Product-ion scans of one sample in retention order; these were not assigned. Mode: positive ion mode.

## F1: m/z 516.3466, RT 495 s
171.063 = 54, 183.102 = 48, 187.023 = 50, 195.069 = 55, 202.123 = 84, 203.123 = 45, 203.225 = 47, 220.139 = 64, 230.122 = 49, 234.902 = 49, 248.127 = 100, 251.126 = 47, 266.138 = 82, 277.189 = 46, 285.179 = 56, 290.185 = 50, 291.234 = 49, 292.901 = 49, 344.182 = 80, 359.149 = 48, 363.265 = 50, 375.131 = 48, 389.238 = 47, 401.304 = 46, 437.250 = 45, 456.307 = 87, 469.263 = 50, 514.362 = 54

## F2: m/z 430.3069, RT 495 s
98.027 = 77, 99.044 = 65, 123.082 = 60, 150.137 = 61, 158.974 = 79, 164.985 = 65, 165.090 = 61, 179.146 = 58, 181.037 = 68, 184.073 = 91, 214.051 = 70, 214.217 = 72, 241.061 = 65, 318.179 = 79, 318.664 = 75, 321.074 = 72, 325.271 = 70, 333.205 = 90, 345.204 = 90, 350.202 = 72, 363.227 = 65, 365.069 = 63, 373.206 = 63, 373.264 = 61, 386.175 = 74, 397.287 = 67, 398.137 = 61, 428.346 = 100

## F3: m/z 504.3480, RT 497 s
103.013 = 48, 103.073 = 45, 105.042 = 66, 133.026 = 52, 135.119 = 44, 140.144 = 50, 184.073 = 50, 195.077 = 65, 197.093 = 44, 200.998 = 57, 217.111 = 56, 233.136 = 44, 235.130 = 45, 237.149 = 50, 249.113 = 44, 320.325 = 52, 321.031 = 47, 332.177 = 45, 335.222 = 46, 343.223 = 56, 393.203 = 45, 404.312 = 47, 407.206 = 46, 415.286 = 78, 444.311 = 91, 459.389 = 62, 502.314 = 74, 502.347 = 100

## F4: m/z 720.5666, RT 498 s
144.082 = 18, 150.093 = 17, 192.133 = 18, 206.151 = 38, 211.097 = 18, 220.168 = 18, 221.169 = 100, 222.180 = 30, 236.157 = 34, 237.164 = 22, 250.176 = 96, 251.181 = 32, 266.166 = 63, 266.212 = 26, 279.124 = 19, 335.219 = 55, 336.225 = 30, 366.191 = 17, 368.235 = 18, 405.257 = 18, 406.287 = 32, 408.303 = 29, 415.392 = 20, 429.368 = 29, 461.200 = 19, 521.331 = 18, 563.256 = 19, 631.419 = 18

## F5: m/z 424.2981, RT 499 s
55.970 = 69, 109.065 = 65, 113.063 = 83, 137.133 = 56, 139.142 = 69, 141.124 = 62, 150.137 = 57, 153.052 = 100, 175.146 = 51, 190.128 = 57, 214.072 = 53, 219.128 = 62, 222.998 = 60, 249.179 = 61, 256.116 = 56, 262.136 = 75, 280.204 = 65, 284.172 = 49, 295.218 = 55, 308.231 = 56, 311.141 = 55, 342.218 = 66, 349.327 = 65, 357.157 = 73, 383.259 = 58, 387.255 = 70, 398.264 = 58, 422.273 = 51

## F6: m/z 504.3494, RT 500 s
190.122 = 36, 191.067 = 44, 203.146 = 38, 206.118 = 46, 207.108 = 41, 218.121 = 63, 234.985 = 47, 235.117 = 38, 236.126 = 93, 255.139 = 41, 257.140 = 44, 274.799 = 44, 293.139 = 38, 301.213 = 44, 320.757 = 39, 333.210 = 38, 339.161 = 43, 347.255 = 45, 356.236 = 41, 389.303 = 38, 392.206 = 68, 397.169 = 40, 444.305 = 100, 445.304 = 66, 448.260 = 55, 459.314 = 42, 485.328 = 52, 501.410 = 42

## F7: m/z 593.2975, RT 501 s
97.065 = 61, 112.114 = 43, 120.067 = 47, 133.086 = 47, 138.067 = 43, 193.080 = 48, 197.135 = 48, 221.145 = 44, 223.067 = 57, 224.049 = 51, 235.132 = 46, 237.101 = 57, 263.126 = 44, 266.170 = 49, 273.171 = 50, 289.173 = 52, 290.148 = 43, 299.150 = 44, 302.070 = 45, 308.668 = 57, 311.194 = 45, 313.200 = 54, 323.744 = 50, 331.203 = 43, 527.358 = 43, 533.246 = 43, 591.259 = 59, 591.351 = 100

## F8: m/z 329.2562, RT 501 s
96.993 = 59, 98.981 = 46, 105.074 = 52, 123.076 = 51, 132.983 = 48, 136.102 = 38, 139.072 = 73, 146.065 = 48, 151.004 = 41, 151.109 = 100, 160.101 = 63, 185.125 = 42, 190.147 = 51, 197.104 = 40, 201.061 = 47, 203.081 = 40, 217.064 = 57, 229.136 = 43, 231.168 = 53, 279.185 = 41, 283.146 = 37, 284.175 = 38, 285.210 = 44, 288.246 = 53, 296.198 = 51, 296.307 = 42, 315.213 = 44, 322.099 = 40

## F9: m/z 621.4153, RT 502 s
123.080 = 56, 195.067 = 53, 243.124 = 70, 247.160 = 54, 266.167 = 51, 267.120 = 87, 298.088 = 52, 336.776 = 56, 339.290 = 56, 348.094 = 62, 349.212 = 55, 359.165 = 55, 365.191 = 59, 379.249 = 55, 401.281 = 53, 402.283 = 59, 403.317 = 49, 419.256 = 53, 436.390 = 52, 460.273 = 56, 463.260 = 55, 511.266 = 51, 529.327 = 51, 549.465 = 57, 563.355 = 100, 576.289 = 61, 619.377 = 68, 619.906 = 60

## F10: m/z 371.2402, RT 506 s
96.045 = 46, 110.975 = 53, 110.994 = 81, 114.952 = 56, 115.981 = 53, 121.098 = 100, 128.986 = 56, 134.110 = 48, 135.119 = 49, 147.116 = 52, 155.012 = 48, 163.112 = 45, 165.016 = 52, 184.127 = 45, 191.134 = 52, 193.049 = 53, 211.060 = 47, 218.163 = 45, 222.084 = 47, 239.092 = 61, 250.160 = 53, 255.105 = 47, 278.112 = 49, 283.083 = 62, 288.142 = 46, 291.133 = 58, 315.171 = 46, 345.178 = 54

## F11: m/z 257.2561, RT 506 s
98.963 = 50, 103.953 = 42, 108.076 = 56, 113.056 = 62, 118.071 = 72, 121.029 = 100, 129.069 = 60, 139.116 = 72, 143.055 = 80, 153.021 = 82, 157.982 = 18, 161.125 = 82, 169.101 = 74, 183.027 = 52, 185.115 = 68, 186.922 = 92, 190.123 = 86, 193.137 = 34, 197.087 = 72, 199.096 = 90, 233.173 = 74, 236.115 = 50, 240.123 = 60, 241.154 = 12

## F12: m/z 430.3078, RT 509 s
95.087 = 27, 124.049 = 26, 144.092 = 25, 157.028 = 25, 158.962 = 30, 168.953 = 37, 175.117 = 27, 179.063 = 26, 193.156 = 25, 204.988 = 28, 208.109 = 32, 221.112 = 26, 228.892 = 39, 230.231 = 25, 233.160 = 26, 237.146 = 32, 291.142 = 28, 311.162 = 29, 318.164 = 100, 319.167 = 56, 342.269 = 30, 345.221 = 26, 347.191 = 33, 373.273 = 31, 389.235 = 25, 416.253 = 32, 427.333 = 44, 428.340 = 65

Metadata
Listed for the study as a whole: Acropora, Porites
Acquired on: maXis
Sample: method: maXis qTOF positive mode; extract: 70% methanol; material: coral or algae tissue disc; transect sample: A; setting: Vostok island
Dataset: Southern Line Islands Coral Interactions metabolome
